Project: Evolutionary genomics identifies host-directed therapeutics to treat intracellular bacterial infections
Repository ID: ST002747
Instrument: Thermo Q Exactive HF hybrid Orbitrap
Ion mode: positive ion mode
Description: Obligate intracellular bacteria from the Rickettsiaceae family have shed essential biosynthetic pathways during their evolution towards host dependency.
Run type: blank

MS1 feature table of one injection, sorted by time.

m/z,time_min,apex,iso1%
1169.3435,9.38,1.9e5,83
301.7883,9.38,1.1e5,-
1128.3167,9.38,2.2e5,-
429.3191,9.38,9.0e4,-
394.2338,9.38,8.0e4,-
877.7821,9.41,2.3e5,49
882.7393,9.41,1.3e5,61
719.7056,9.44,3.2e5,57
732.6999,9.44,5.8e5,54
761.7516,9.44,4.8e5,67
674.6466,9.44,1.6e5,54
712.6026,9.44,7.9e4,-
775.7674,9.45,4.7e5,51
690.6675,9.45,7.9e4,-
692.6766,9.46,5.0e5,27
747.7362,9.46,1.2e5,-
373.1840,9.47,7.9e4,-
301.7963,9.49,1.3e5,-
877.7822,9.54,2.3e5,66
882.7386,9.54,1.3e5,71
880.7187,9.55,1.0e5,-
301.7964,9.57,1.2e5,-
745.5961,9.61,8.8e4,-
367.3361,9.63,1.6e5,-
389.2285,9.63,8.5e4,-
807.7577,9.63,3.2e5,63
744.5926,9.63,1.9e5,-
793.7437,9.63,1.8e5,-
779.7266,9.64,1.4e5,42
727.6123,9.64,8.7e4,-
1419.0062,9.64,8.3e4,115
691.6735,9.65,5.4e5,48
764.6878,9.65,3.7e5,45
751.6942,9.65,2.8e5,41
761.7517,9.65,1.9e5,58
732.7003,9.65,9.4e4,-
722.6581,9.66,1.0e5,-
794.7452,9.66,8.5e4,-
775.7676,9.66,2.4e5,61
385.3468,9.66,1.4e5,-
719.7052,9.66,9.7e4,-
696.6276,9.67,1.2e5,-
394.2802,9.68,7.7e4,-
1202.3356,9.72,1.8e5,-
1203.3363,9.73,2.4e5,98
1243.3625,9.73,1.4e5,124
369.3518,9.74,3.1e5,33
792.7078,9.74,1.6e5,-
373.1839,9.79,8.0e4,-
818.7239,9.83,1.4e5,58
780.7081,9.83,9.0e4,-
359.2406,9.87,7.8e4,-
595.5883,9.93,2.4e5,-
488.4068,10.01,1.1e5,-
589.5314,10.01,1.3e5,-
806.7239,10.01,1.0e5,-
1447.0381,10.03,9.3e4,102
312.2169,10.04,8.9e4,-
335.8807,10.05,9.4e4,-
1276.3548,10.06,1.8e5,120
1317.3811,10.06,1.5e5,117
773.6635,10.06,1.0e5,-
768.7077,10.08,1.7e5,70
794.7237,10.11,3.3e5,58
825.6948,10.12,2.5e5,-
799.6793,10.12,1.4e5,61
241.2220,10.12,1.1e5,-
821.7426,10.13,3.4e5,-
904.8329,10.14,1.2e5,68
890.8179,10.14,9.6e4,65
443.3347,10.15,1.2e5,-
878.8165,10.16,1.1e5,61
252.2282,10.16,8.0e4,-
826.6981,10.16,1.4e5,-
916.8333,10.16,8.5e4,-
614.4094,10.17,1.0e5,-
902.8166,10.19,8.2e4,-
930.8492,10.19,1.1e5,-
576.5351,10.19,8.3e4,-
846.7552,10.21,5.0e5,57
851.7107,10.21,2.1e5,51
301.7886,10.21,1.2e5,-
931.8529,10.21,8.4e4,-
361.2350,10.24,1.0e5,-
872.7708,10.24,2.2e5,-
508.4577,10.25,9.6e4,-
604.4495,10.26,7.7e4,-
873.7742,10.27,1.6e5,-
877.7259,10.27,1.2e5,52
457.3505,10.27,7.9e4,-
782.7236,10.27,1.8e5,-
781.5730,10.28,1.2e5,-
450.4156,10.28,8.2e4,-
332.2906,10.29,3.2e5,-
596.5925,10.29,1.0e5,-
396.3112,10.29,9.8e4,-
550.4903,10.29,7.8e4,-
783.7270,10.30,9.3e4,-
922.7862,10.31,7.9e4,83
813.6948,10.32,1.1e5,-
